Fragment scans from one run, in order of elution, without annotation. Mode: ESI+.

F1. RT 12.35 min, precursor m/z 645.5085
- Dominant: 643.4872	645.5078
- Intermediate: 213.9326	254.9586	642.4816	643.4249
- Minor: 87.0425	125.0988	133.0826	175.1340	177.0510	211.0736	231.9464	236.9498	256.9514	296.3663	336.1433	337.2415	347.2488	348.1541	349.1716	351.1791	362.1741	425.2621	472.3176	486.3047	564.2685	579.3914	585.4159	612.4977	613.4444	628.4735	629.4686	629.5039	630.4561	631.4960

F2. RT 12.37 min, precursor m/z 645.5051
- Dominant: 643.4909	645.5076
- Intermediate: 231.9378	254.9552	349.1626	613.4457	628.4687
- Minor: 111.1127	115.9634	213.9289	219.1467	236.9505	294.1437	314.2068	334.2166	336.1653	337.2423	351.1696	364.1868	365.1832	366.2042	399.2886	425.2662	509.4519	525.9164	585.0403	612.4364	614.4521	627.5275	628.4043	629.4962	630.4588	631.4526	642.4542	642.4857	642.5481

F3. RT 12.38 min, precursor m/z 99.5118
- Dominant: 89.0005	96.0138	97.0114	98.0054

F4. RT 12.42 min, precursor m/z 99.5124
- Dominant: 88.0060	97.0012	98.0015
- Intermediate: 74.9359

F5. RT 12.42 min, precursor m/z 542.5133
- Dominant: 524.5071	542.5164
- Intermediate: 252.2665	270.2793	506.4958	525.5097
- Minor: 83.0869	87.0458	95.0882	121.1026	123.1232	130.0640	139.1095	149.1362	220.1323	237.2222	240.2681	253.2703	254.2471	254.2814	257.2647	268.0014	271.2812	272.2546	284.2928	285.1114	288.2809	296.2633	316.1133	442.4476	499.2815	507.4280	507.4901	524.9130	526.5074	540.4306

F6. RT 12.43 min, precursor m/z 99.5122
- Dominant: 88.5024	97.0111	99.5116

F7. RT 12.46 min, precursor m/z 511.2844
- Dominant: 142.9376
- Minor: 94.0644	115.0750	115.9646	118.9793	126.0602	144.9425	157.1220	179.1021	185.0557	187.0073	197.0469	234.1505	247.0927	268.0797	282.2784	283.0855	293.1448	299.3051	311.1661	313.2786	337.1145	339.2934	351.7668	378.7228	417.7305	421.3860	449.3173	460.1941	469.3439	492.4641	496.9682	508.3828	509.2800	509.4025	511.2878

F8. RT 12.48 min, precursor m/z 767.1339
- Dominant: 767.1369
- Minor: 81.0687	87.0462	117.0909	150.0486	184.0756	223.0692	225.0432	226.0392	238.2663	239.0944	285.2220	297.0705	299.0702	300.0617	357.0757	402.9760	415.0288	416.0390	418.9901	420.9939	476.9935	480.2746	507.0878	729.1444	730.1432	749.1240	763.1733	763.5921	764.1418	764.1764	764.5031	764.5605	764.6061	765.5095	765.5797

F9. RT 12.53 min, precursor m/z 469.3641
- Dominant: 469.3658
- Intermediate: 201.1117	216.1368	466.5373
- Minor: 97.1009	145.0995	155.0115	165.0862	183.0423	200.0978	201.0724	207.0977	231.1819	244.2492	244.2668	247.1284	299.2547	309.1267	319.0206	341.7250	353.1790	403.8578	404.9655	415.1204	429.3237	442.4879	443.8410	444.9987	452.2326	454.3112	466.0357	466.3922	466.4850	467.5031	467.5381	467.8401

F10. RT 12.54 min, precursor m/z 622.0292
- Dominant: 622.0296
- Intermediate: 540.0024	619.3582	619.4807
- Minor: 79.0546	99.0797	137.1305	161.1038	162.0912	163.1409	167.1022	188.1364	191.0124	246.9230	247.1659	248.9196	269.9338	289.9410	290.0064	311.9652	312.2849	331.9550	369.2354	393.9692	453.2700	477.9947	573.3607	600.4489	602.4596	603.5109	607.5397	618.4910	619.4373	620.2395	620.3676	620.4968

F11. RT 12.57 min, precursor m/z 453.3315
- Dominant: 187.0354	453.3348
- Intermediate: 127.0139	183.0409	187.0757	451.3637
- Minor: 83.0857	101.0712	125.0614	155.0118	184.0531	188.0384	190.0229	191.0679	197.0939	199.0731	205.1554	223.1222	235.2530	241.2317	244.0564	258.2446	283.3209	286.2833	298.1130	325.2109	356.2269	370.2244	388.1648	390.7239	407.7032	433.9876	434.3685	450.4214	451.3157	451.4138

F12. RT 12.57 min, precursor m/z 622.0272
- Dominant: 622.0293
- Intermediate: 618.4827	619.3675	619.4752	620.3639
- Minor: 81.0313	145.0626	153.1313	173.1276	183.1200	217.1582	245.9397	247.9309	287.9472	291.9458	297.2433	309.9554	348.2594	351.9631	373.2882	390.3479	433.9736	455.9843	524.5021	539.9946	558.0134	564.5026	585.4008	601.4471	603.4988	618.4099	619.3010	619.5346	620.3273	620.4165	620.5009

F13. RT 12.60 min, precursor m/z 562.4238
- Dominant: 562.4264
- Intermediate: 294.1096	308.1292	350.1745	542.4996	559.3802
- Minor: 188.1041	262.2467	264.2676	278.1191	280.1279	292.1401	293.0767	293.1068	295.1190	296.1184	322.1389	364.1934	378.2050	379.2022	421.5121	434.2724	448.2855	462.2864	490.3329	518.3741	543.5050	544.5042	547.4061	548.4094	559.4770	559.5229	560.3463	560.3875	560.4189	560.5229

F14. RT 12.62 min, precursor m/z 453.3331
- Dominant: 187.0352	453.3319
- Intermediate: 183.0415
- Minor: 85.0986	90.0548	99.1185	122.1022	127.0167	135.1174	140.0687	154.9726	155.0067	162.1338	163.1491	167.0004	170.9929	171.1150	177.1715	181.0954	184.1332	187.0005	188.0308	189.0442	201.0210	205.0448	206.0531	224.1241	229.1754	249.1489	259.2502	334.6761	343.8166	353.1279	398.0582	410.4135	451.3187

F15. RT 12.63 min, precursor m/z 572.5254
- Dominant: 282.2760	554.5137	572.5259
- Intermediate: 164.9200	264.2683	265.2595	272.2554	300.2872	301.2894	536.5060	555.5140
- Minor: 122.0323	165.0583	222.1535	228.0937	250.2566	252.2672	266.2534	282.2396	283.2729	283.2990	308.0716	310.2691	316.9895	485.3809	489.3256	518.4944	531.4069	546.0040	554.4384	555.3801	569.2416	569.3843	569.4314	569.5285	570.5330

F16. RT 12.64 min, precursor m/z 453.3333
- Dominant: 187.0357	453.3332
- Minor: 85.1027	87.0443	93.0670	99.0461	109.1014	111.1147	115.9549	121.0254	137.1362	155.0144	177.1619	183.0418	183.1946	188.0188	188.0379	199.0777	203.1151	205.0106	205.0448	219.1378	236.8477	261.1853	271.0741	283.2310	312.2029	313.6994	323.1208	345.0482	420.2578	431.2602	432.2826	450.2935	451.3427	451.4140

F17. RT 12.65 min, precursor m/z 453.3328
- Dominant: 187.0352	453.3324
- Minor: 188.0367	205.0512	450.3718	451.3464

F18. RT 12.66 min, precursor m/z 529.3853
- Dominant: 101.0695	165.0523	263.0855	529.3837
- Intermediate: 166.0552	312.0191	312.2494	431.3487	485.3545	526.4349
- Minor: 109.1026	165.0095	169.0381	171.1031	191.1069	210.2141	224.2176	243.2454	253.9805	264.0947	278.0223	308.1160	331.0774	362.2995	425.3497	429.3714	432.3501	433.3681	463.9912	467.3343	510.9790	518.3743	526.3788	527.0168	527.4082	527.4385

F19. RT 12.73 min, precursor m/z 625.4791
- Dominant: 622.0292	625.4814
- Minor: 96.0885	116.0354	117.0912	131.0824	186.1261	201.9566	230.9755	243.9375	287.9315	299.2570	340.1322	385.1984	393.9740	409.3595	427.9891	444.9195	457.3137	469.3858	475.9945	477.2945	483.3372	496.8248	527.4016	539.9952	540.4607	587.5023	595.4713	621.9790	622.4340	622.4969	622.5423	623.0378	623.4187	623.4671

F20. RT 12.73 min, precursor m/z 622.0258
- Dominant: 619.3691	622.0248
- Intermediate: 618.4615	619.4829
- Minor: 123.1133	124.0870	125.9923	170.1003	269.9324	277.2129	280.2270	289.9395	328.2772	331.9660	334.1396	371.9617	390.2751	393.9698	402.7580	411.9792	413.9847	415.9729	455.9705	457.3399	475.9914	477.9828	540.0029	558.0109	573.3550	600.4382	603.4733	604.4974	619.4259	620.3831	620.4476	620.5010

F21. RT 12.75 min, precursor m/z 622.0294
- Dominant: 619.3643	622.0286
- Intermediate: 601.4465	618.4752	619.5021	620.3767	620.4929
- Minor: 81.0685	87.0442	171.1181	179.1094	201.1069	201.1287	217.1453	243.9397	264.1093	266.9243	274.9302	316.2061	331.9517	335.1467	395.8382	402.2107	413.9557	515.3320	558.0300	559.2852	569.5205	586.5068	600.4394	604.4653	605.4857	605.5744	607.5031	618.6094	619.5574

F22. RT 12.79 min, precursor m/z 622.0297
- Dominant: 619.3683	622.0312
- Intermediate: 618.4499	618.4954	619.4540	619.4986	620.3821	620.4814
- Minor: 102.9426	116.0368	120.8539	125.0988	135.1153	181.1251	185.1337	193.1194	216.1376	254.9555	267.1705	289.9399	307.2672	315.1248	335.1527	347.2596	413.9800	415.9706	455.9866	476.0033	477.9834	540.0109	573.3645	601.4246	601.4558	602.4547	604.4689	618.9831

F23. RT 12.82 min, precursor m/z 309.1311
- Dominant: 309.1334
- Intermediate: 81.0691	121.0974	155.0678	239.1329	306.1305	307.1598
- Minor: 80.9461	266.8752	270.2796	289.1479	294.0590	306.1010	307.3039

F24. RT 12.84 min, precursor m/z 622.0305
- Dominant: 619.3636	622.0310
- Intermediate: 600.4370	618.4836	619.4953	620.3722	620.5064
- Minor: 120.9954	138.0492	144.0663	175.1496	204.1513	204.9574	246.9209	266.1501	287.9424	290.9294	301.1795	316.9402	330.2528	340.1915	348.2655	475.9889	520.4286	531.3083	540.0070	542.3867	600.3771	601.4319	602.4370	604.4641	619.2998	619.4412	619.5304	619.5888	620.4512

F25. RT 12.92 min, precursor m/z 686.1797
- Dominant: 223.0655	225.0428	285.0115	299.0598	355.0706	356.0698	371.0965	372.0959	682.4506	683.4628	683.5254	686.1804
- Intermediate: 87.0424	224.0640	281.0491	282.0536	298.0797	300.0581	357.0721	359.0314	373.0918	374.0826	545.4573	684.4916	684.5228
- Minor: 164.0081	181.1180	184.9111	226.0375	267.0019	282.2842	286.0110	297.0806	301.0625	545.4122	683.3781

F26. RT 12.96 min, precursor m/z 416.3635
- Dominant: 151.0746	416.3638
- Intermediate: 150.0668
- Minor: 122.0716	123.0805	135.0797	152.0804	163.0745	163.1093	165.0891	175.1116	176.0889	177.0920	191.1048	192.1120	205.1207	233.1595

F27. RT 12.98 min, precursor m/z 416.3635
- Dominant: 151.0747	416.3634
- Intermediate: 150.0668	152.0803	191.1048
- Minor: 121.0684	122.0732	123.0791	135.0819	138.0637	164.0814	165.0878	177.0896	205.1209	373.3118

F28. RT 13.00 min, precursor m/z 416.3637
- Dominant: 151.0742	416.3633
- Intermediate: 150.0655	152.0795	191.1059
- Minor: 121.0596	122.0713	123.0808	135.0780	149.0960	163.0750	164.0780	165.0913	173.0945	177.0908	187.1082	192.1109	201.1257	205.1169

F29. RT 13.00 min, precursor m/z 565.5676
- Dominant: 282.2787	310.3096	562.4420	565.5688
- Intermediate: 283.2821	299.3055	311.3146	327.3361	548.4057
- Minor: 175.9849	264.2691	281.2949	282.2227	308.1246	309.3235	328.3367	497.3582	520.3851	549.4134	550.5209	562.3286	563.3821	563.4465

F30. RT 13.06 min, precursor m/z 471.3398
- Dominant: 471.3351
- Minor: 104.9926	105.9909	115.9609	137.1310	156.9927	160.0776	188.0688	190.0846	247.0622	284.2867	285.1808	288.1466	290.8055	297.1910	299.2033	319.3225	347.1570	384.3690	389.2838	397.3048	399.3251	405.9758	411.3208	419.0518	422.9763	430.2998	453.2161	453.3898	454.3765	457.3897	468.3747	468.5030	469.2522	469.3212	469.3661

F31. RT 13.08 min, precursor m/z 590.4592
- Dominant: 574.4253	587.5463	588.5507	590.4575
- Intermediate: 202.1214	575.4263
- Minor: 75.0529	172.0768	175.1315	180.9791	217.1415	232.1324	238.0897	308.1057	309.2790	310.3073	322.1442	323.1497	334.2456	348.2514	352.2497	392.2243	470.3976	475.4239	529.2832	530.3976	546.3989	561.4164	570.4874	571.5090	574.5140	576.4398	577.4339	587.4635	588.3871	588.4393

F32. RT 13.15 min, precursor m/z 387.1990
- Dominant: 385.2489	385.2710	387.2036
- Intermediate: 123.1134	340.9720	341.1966	355.2568
- Minor: 81.0692	106.0608	142.0866	147.1150	149.0232	207.2089	283.1486	284.1415	303.1505	320.9221	322.1105	338.3450	344.3346

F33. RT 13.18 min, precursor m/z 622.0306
- Dominant: 619.3725	622.0301
- Intermediate: 241.9351	246.9200	494.0012	619.5037	620.3694	620.4780
- Minor: 149.0987	182.9709	199.1242	204.1523	235.0250	247.8313	263.9508	267.1735	269.9366	302.7057	306.1515	319.2251	351.9596	367.2875	393.9688	409.7547	411.3606	411.9726	413.9716	419.9519	424.3701	467.8113	540.0045	573.3638	587.5077	601.4447	605.4744	618.4974

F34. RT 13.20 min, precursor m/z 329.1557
- Dominant: 329.1578
- Intermediate: 263.8869	283.1512
- Minor: 117.9608	173.0717	174.9968	214.0329	221.8657	235.8934	237.1083	244.1259	245.2151	280.9110	281.9012	283.2751	284.8043	286.9074	288.8977	301.1328	308.7045	309.2725	310.2116	312.3002	326.1921	327.1335	327.1643	327.1991	327.2575

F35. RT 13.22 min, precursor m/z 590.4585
- Dominant: 587.5471	590.4571
- Intermediate: 308.1295	574.4302	575.4352	588.5527
- Minor: 252.1364	266.2834	277.1000	280.0921	294.1148	295.1178	309.1345	310.1449	310.3090	322.1385	325.2498	334.2435	350.1654	352.2473	364.1937	366.2646	378.2156	392.2203	406.2441	420.2546	449.2895	476.3108	504.3545	524.0054	572.4995	576.4265	587.4617	588.4268	588.4617	588.8790

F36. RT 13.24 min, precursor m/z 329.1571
- Dominant: 329.1555
- Intermediate: 98.1082	181.8965	195.9119	240.8723	251.0031	258.8799	305.6812	312.2605
- Minor: 128.0595	159.0306	199.1665	234.9020	246.8790	262.8893	263.8796	263.9105	269.0563	281.9009	300.1000	327.2123	327.2696	327.3449	327.3755

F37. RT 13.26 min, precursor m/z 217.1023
- Dominant: 217.1020
- Intermediate: 124.0796	133.9285	148.0821	169.9558	178.9404	192.9595
- Minor: 114.0274	152.1089	198.1223

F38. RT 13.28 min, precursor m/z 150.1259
- Dominant: 150.1255
- Minor: 91.0517	122.0447	135.1061	136.0966	136.9782

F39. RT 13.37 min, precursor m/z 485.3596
- Dominant: 485.3557
- Intermediate: 119.0060
- Minor: 81.0689	105.0706	115.9600	133.0440	147.1148	154.0136	196.1316	209.1194	215.9897	218.1498	232.2088	258.2540	268.2685	282.9513	314.2691	353.2365	397.3108	402.3226	441.2429	459.9850	461.9756	465.7969	467.2742	468.1769	475.2574	482.0673	482.2733	482.4426	483.3468	483.4385	483.4933

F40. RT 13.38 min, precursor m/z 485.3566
- Dominant: 485.3572
- Intermediate: 119.0084
- Minor: 95.0872	97.0727	133.0208	187.1498	189.0068	203.0913	207.0649	207.1053	226.2184	245.0665	257.1254	270.2712	296.2691	313.2573	359.2024	377.8694	411.3265	421.9005	425.3091	429.3190	430.3788	431.3850	444.0562	444.9374	469.4329	479.2924	479.9697	482.3061	482.3914	483.2954	483.3372	483.4274

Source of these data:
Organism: Mus musculus
Mass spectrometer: maXis
Study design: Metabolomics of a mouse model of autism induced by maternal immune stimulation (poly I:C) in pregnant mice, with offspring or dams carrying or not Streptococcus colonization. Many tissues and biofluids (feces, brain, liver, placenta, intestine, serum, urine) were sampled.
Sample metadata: treatment: poly I:C, no Streptococcus; material: feces
Project: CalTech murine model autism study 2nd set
